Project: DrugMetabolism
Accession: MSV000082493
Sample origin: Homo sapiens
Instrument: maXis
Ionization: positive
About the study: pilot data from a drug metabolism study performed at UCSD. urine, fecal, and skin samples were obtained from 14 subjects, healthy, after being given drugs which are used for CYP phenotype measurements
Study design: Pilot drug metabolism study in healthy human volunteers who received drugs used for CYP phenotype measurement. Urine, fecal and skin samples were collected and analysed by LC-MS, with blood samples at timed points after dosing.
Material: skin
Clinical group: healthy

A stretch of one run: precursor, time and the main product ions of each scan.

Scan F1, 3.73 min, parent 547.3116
No.	ProductMz	RA
1	545.329	100
2	529.302	91
3	337.108	88
4	335.183	53
5	227.125	45
6	338.107	33
7	511.294	33
8	387.239	32
9	545.245	32
10	530.305	31
11	143.103	28
12	361.229	28
13	245.135	27
14	369.226	27
15	291.160	26
16	415.240	25
17	387.209	23
18	544.319	23
19	125.093	22
20	335.214	22
21	359.209	22
22	489.242	22

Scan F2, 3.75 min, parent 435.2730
No.	ProductMz	RA
1	435.271	100
2	433.257	20
3	189.111	2
4	335.190	2
5	245.134	2
6	291.163	2
7	209.107	1
8	417.262	1
9	249.152	1
10	375.162	1
11	207.148	1
12	265.137	1
13	318.251	1
14	149.062	1
15	155.115	1
16	179.001	1
17	415.276	1
18	227.147	1
19	195.131	1
20	223.132	1
21	227.128	1
22	237.166	1

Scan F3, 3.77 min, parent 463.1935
No.	ProductMz	RA
1	463.193	100
2	347.110	9
3	461.279	9
4	461.251	8
5	460.274	7
6	153.089	3
7	193.161	3
8	273.139	3
9	233.133	3
10	193.115	3
11	443.268	3
12	460.341	3
13	428.223	3
14	348.130	2
15	163.074	2
16	165.089	2
17	325.092	2
18	363.224	2
19	200.074	2
20	151.111	2
21	429.366	2
22	443.307	2

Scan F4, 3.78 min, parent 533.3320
No.	ProductMz	RA
1	531.294	100
2	531.358	57
3	184.074	39
4	419.235	27
5	387.234	26
6	530.317	25
7	515.323	24
8	391.211	23
9	531.241	23
10	345.230	20
11	233.079	20
12	355.211	19
13	151.114	19
14	265.137	18
15	373.230	18
16	183.096	18
17	309.170	18
18	388.242	17
19	331.208	17
20	307.157	17
21	374.220	17
22	191.102	16

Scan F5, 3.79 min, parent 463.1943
No.	ProductMz	RA
1	463.194	100
2	461.280	10
3	461.254	9
4	347.109	6
5	460.332	3
6	461.335	3
7	123.040	2
8	460.266	2
9	447.286	2
10	209.158	2
11	319.189	2
12	291.196	2
13	151.109	2
14	105.067	1
15	189.111	1
16	211.134	1
17	279.162	1
18	155.106	1
19	250.114	1
20	445.296	1
21	81.066	1
22	227.127	1

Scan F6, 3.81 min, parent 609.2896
No.	ProductMz	RA
1	609.287	100
2	607.340	44
3	337.105	30
4	365.136	22
5	549.232	22
6	607.393	20
7	606.313	14
8	606.363	13
9	151.072	13
10	490.217	10
11	295.187	9
12	338.113	9
13	307.194	9
14	393.190	9
15	127.073	8
16	589.308	8
17	339.259	8
18	539.288	8
19	555.242	8
20	189.131	8
21	209.078	8
22	282.136	7

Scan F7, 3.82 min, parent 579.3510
No.	ProductMz	RA
1	579.346	100
2	577.333	78
3	363.215	16
4	337.107	13
5	227.128	12
6	576.330	10
7	267.159	8
8	395.203	8
9	338.108	8
10	543.312	8
11	373.217	8
12	435.230	7
13	437.254	7
14	337.189	6
15	477.280	6
16	361.202	6
17	95.048	6
18	245.134	6
19	369.227	6
20	559.343	6
21	463.263	5
22	387.240	5

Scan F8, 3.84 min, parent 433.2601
No.	ProductMz	RA
1	433.259	100
2	431.245	20
3	431.207	14
4	217.079	9
5	415.280	9
6	317.122	5
7	397.238	5
8	161.129	5
9	229.107	5
10	133.058	5
11	334.246	5
12	333.202	4
13	135.112	4
14	189.115	4
15	267.153	4
16	151.119	4
17	227.060	4
18	191.103	4
19	169.101	4
20	183.098	4
21	375.219	4
22	248.110	4

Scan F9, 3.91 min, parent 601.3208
No.	ProductMz	RA
1	583.310	100
2	413.213	52
3	227.128	37
4	397.227	36
5	365.133	27
6	584.314	26
7	415.233	25
8	245.137	22
9	599.329	21
10	398.225	18
11	414.227	17
12	228.129	14
13	117.089	12
14	171.099	11
15	261.104	11
16	143.107	10
17	89.055	9
18	580.298	8
19	443.260	8
20	585.331	8
21	169.086	8
22	291.194	8

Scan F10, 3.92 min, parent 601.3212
No.	ProductMz	RA
1	598.327	100
2	413.215	33
3	599.336	32
4	227.128	30
5	583.311	30
6	415.233	12
7	414.223	12
8	397.230	11
9	584.317	11
10	398.228	9
11	175.131	9
12	395.205	8
13	410.219	8
14	597.334	7
15	365.134	7
16	171.097	6
17	375.213	6
18	399.235	6
19	123.068	6
20	373.176	6
21	359.220	5
22	189.116	5

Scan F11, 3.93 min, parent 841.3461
No.	ProductMz	RA
1	841.345	100
2	781.320	17
3	721.307	5
4	782.323	4
5	339.199	3
6	661.298	3
7	839.515	3
8	601.259	3
9	722.306	2
10	783.334	2
11	839.470	2
12	541.246	2
13	723.310	2
14	399.213	2
15	264.128	1
16	421.196	1
17	837.429	1
18	838.436	1
19	279.174	1
20	838.473	1
21	469.175	1
22	839.393	1

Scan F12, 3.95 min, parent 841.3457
No.	ProductMz	RA
1	841.344	100
2	781.323	19
3	782.327	7
4	721.301	6
5	339.194	2
6	839.436	2
7	838.498	2
8	400.224	2
9	279.177	2
10	783.337	1
11	700.325	1
12	481.217	1
13	722.311	1
14	673.832	1
15	705.407	1
16	393.250	1
17	183.100	1
18	547.822	1
19	221.131	1
20	781.207	1
21	838.923	1
22	647.113	1

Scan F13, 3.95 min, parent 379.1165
No.	ProductMz	RA
1	379.116	100
2	377.199	13
3	377.235	11
4	221.114	10
5	360.184	10
6	149.059	8
7	169.128	8
8	281.160	8
9	147.099	6
10	359.262	6
11	219.118	6
12	274.151	6
13	154.098	5
14	261.183	5
15	322.174	5
16	204.112	5
17	351.285	5
18	184.111	5
19	345.022	5
20	257.079	5
21	347.200	5
22	360.213	5

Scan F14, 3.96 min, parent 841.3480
No.	ProductMz	RA
1	841.345	100
2	781.324	20
3	782.328	7
4	721.301	6
5	722.309	5
6	661.291	4
7	783.332	3
8	601.266	2
9	838.524	2
10	839.424	2
11	839.481	2
12	723.313	2
13	170.102	2
14	481.220	2
15	524.328	2
16	837.474	2
17	483.316	2
18	195.137	2
19	227.129	2
20	237.161	2
21	339.206	2
22	351.220	2

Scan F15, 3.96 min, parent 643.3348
No.	ProductMz	RA
1	641.281	100
2	453.182	20
3	227.130	17
4	640.364	16
5	641.347	15
6	471.190	14
7	213.112	13
8	454.187	13
9	245.070	10
10	455.222	8
11	472.194	7
12	625.320	6
13	267.158	6
14	383.202	6
15	417.268	6
16	384.219	6
17	164.114	5
18	415.229	5
19	626.321	5
20	405.186	5
21	335.219	5
22	415.164	5

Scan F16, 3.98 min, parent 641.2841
No.	ProductMz	RA
1	641.288	100
2	639.332	27
3	453.182	22
4	227.129	17
5	245.069	9
6	337.104	6
7	415.163	6
8	454.191	6
9	133.084	5
10	595.350	5
11	301.095	4
12	227.059	4
13	333.202	4
14	623.352	4
15	638.362	4
16	209.157	4
17	638.329	4
18	638.388	4
19	625.319	4
20	263.082	4
21	223.091	4
22	438.232	4

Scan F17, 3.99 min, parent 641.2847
No.	ProductMz	RA
1	641.279	100
2	639.339	61
3	453.176	56
4	227.125	23
5	454.178	22
6	638.349	19
7	639.412	16
8	453.247	15
9	414.257	15
10	99.040	13
11	454.255	13
12	471.190	12
13	491.280	12
14	607.298	11
15	209.116	11
16	637.319	11
17	377.189	10
18	401.221	10
19	623.329	10
20	623.384	10
21	238.970	10
22	603.343	10

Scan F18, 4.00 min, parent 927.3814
No.	ProductMz	RA
1	927.381	100
2	867.354	13
3	868.370	6
4	365.209	4
5	425.229	3
6	807.331	3
7	437.197	2
8	869.377	2
9	305.183	2
10	627.281	2
11	426.234	2
12	905.425	2
13	808.344	2
14	809.357	2
15	577.330	2
16	641.297	1
17	184.074	1
18	187.110	1
19	925.433	1
20	816.072	1
21	555.951	1
22	561.269	1

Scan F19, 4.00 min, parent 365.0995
No.	ProductMz	RA
1	365.102	100
2	180.989	30
3	243.102	15
4	363.217	12
5	199.000	12
6	145.066	9
7	237.058	9
8	211.099	9
9	263.162	9
10	208.135	8
11	255.058	8
12	134.984	8
13	293.128	8
14	250.100	7
15	221.103	7
16	210.190	7
17	333.118	7
18	100.084	6
19	157.095	6
20	311.177	6
21	355.174	6
22	212.099	6

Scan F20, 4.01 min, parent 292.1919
No.	ProductMz	RA
1	292.193	100
2	176.104	16
3	145.095	14
4	135.079	11
5	273.190	11
6	236.162	11
7	232.167	9
8	214.112	8
9	163.088	8
10	290.136	8
11	290.177	8
12	93.064	7
13	147.107	7
14	149.124	7
15	160.094	7
16	178.105	7
17	275.205	7
18	231.179	6
19	236.090	6
20	163.109	6
21	200.069	6
22	201.131	6

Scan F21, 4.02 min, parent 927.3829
No.	ProductMz	RA
1	927.384	100
2	867.363	13
3	807.339	4
4	868.368	3
5	808.338	3
6	869.371	2
7	305.201	2
8	437.199	2
9	365.208	2
10	925.507	2
11	366.214	1
12	747.325	1
13	925.459	1
14	687.301	1
15	316.283	1
16	511.344	1
17	627.273	1
18	485.261	1
19	507.307	1
20	306.195	1
21	447.219	1
22	809.346	1

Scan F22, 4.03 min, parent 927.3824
No.	ProductMz	RA
1	927.383	100
2	867.359	13
3	868.366	4
4	807.336	4
5	305.187	2
6	687.299	2
7	923.505	2
8	627.282	2
9	748.321	2
10	808.349	2
11	425.225	2
12	613.322	1
13	747.325	1
14	925.537	1
15	195.113	1
16	437.192	1
17	809.351	1
18	923.414	1
19	265.143	1
20	613.287	1
21	924.465	1
22	435.254	1

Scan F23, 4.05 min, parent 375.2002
No.	ProductMz	RA
1	375.196	100
2	373.159	32
3	149.059	22
4	179.067	15
5	373.223	9
6	264.126	8
7	267.163	7
8	249.129	7
9	256.162	7
10	297.155	7
11	327.172	7
12	125.096	6
13	118.046	6
14	221.120	6
15	151.086	6
16	243.096	6
17	273.167	6
18	313.202	6
19	355.286	6
20	359.195	6
21	201.151	5
22	220.067	5

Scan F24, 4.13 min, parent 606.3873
No.	ProductMz	RA
1	426.321	100
2	603.344	34
3	603.393	29
4	444.343	27
5	604.389	25
6	365.137	24
7	425.343	21
8	427.330	21
9	154.086	16
10	415.231	15
11	337.102	14
12	591.274	14
13	573.262	14
14	311.127	11
15	261.105	10
16	574.267	10
17	433.154	10
18	604.319	10
19	396.308	10
20	408.302	9
21	588.361	9
22	262.124	8

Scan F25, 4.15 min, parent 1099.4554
No.	ProductMz	RA
1	1099.454	100
2	1039.417	8
3	979.408	4
4	799.340	4
5	477.274	3
6	1040.442	3
7	417.238	2
8	919.388	2
9	1041.433	2
10	832.491	2
11	357.219	2
12	981.433	2
13	739.330	2
14	980.425	2
15	786.385	1
16	318.301	1
17	219.115	1
18	196.107	1
19	203.127	1
20	831.349	1
21	178.079	1
22	418.250	1

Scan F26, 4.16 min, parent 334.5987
No.	ProductMz	RA
1	149.058	100
2	150.061	36
3	105.030	35
4	197.011	11
5	267.054	9
6	215.023	7
7	285.062	6
8	179.001	6
9	273.077	4
10	106.033	4
11	151.065	3
12	160.990	2
13	319.052	2
14	241.044	2
15	268.055	1
16	281.068	1
17	326.669	1

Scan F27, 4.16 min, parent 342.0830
No.	ProductMz	RA
1	149.058	100
2	283.027	99
3	105.030	92
4	265.018	16
5	239.001	14
6	284.028	14
7	342.083	12
8	150.063	10
9	340.117	10
10	106.034	9
11	285.030	8
12	220.989	8
13	163.072	7
14	281.031	6
15	267.018	6
16	196.953	5
17	212.983	5
18	125.091	4
19	182.971	3
20	194.973	3
21	107.032	3
22	200.984	3

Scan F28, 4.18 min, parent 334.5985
No.	ProductMz	RA
1	149.058	100
2	150.061	34
3	105.030	24
4	215.021	8
5	160.989	8
6	197.011	7
7	179.000	7
8	267.054	4
9	285.063	4
10	151.063	3
11	273.075	2
12	106.033	1
13	281.069	1
14	326.167	1
15	249.046	1
16	229.069	1
17	326.663	1

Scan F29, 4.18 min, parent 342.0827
No.	ProductMz	RA
1	149.059	100
2	283.026	83
3	105.030	80
4	342.085	16
5	238.998	14
6	150.062	12
7	265.016	12
8	284.029	11
9	285.026	9
10	163.073	8
11	106.035	8
12	340.116	7
13	267.017	7
14	220.995	6
15	266.022	5
16	200.981	5
17	340.261	5
18	281.034	4
19	194.975	4
20	226.997	3
21	164.076	3
22	212.982	3

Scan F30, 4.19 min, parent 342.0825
No.	ProductMz	RA
1	149.057	100
2	105.030	94
3	283.028	64
4	265.017	27
5	163.075	22
6	342.081	20
7	284.035	14
8	238.999	14
9	150.060	10
10	106.035	9
11	285.033	7
12	340.117	7
13	182.972	5
14	194.974	5
15	212.988	4
16	281.045	4
17	164.077	4
18	220.990	4
19	295.249	4
20	306.051	3
21	318.005	3
22	163.191	3
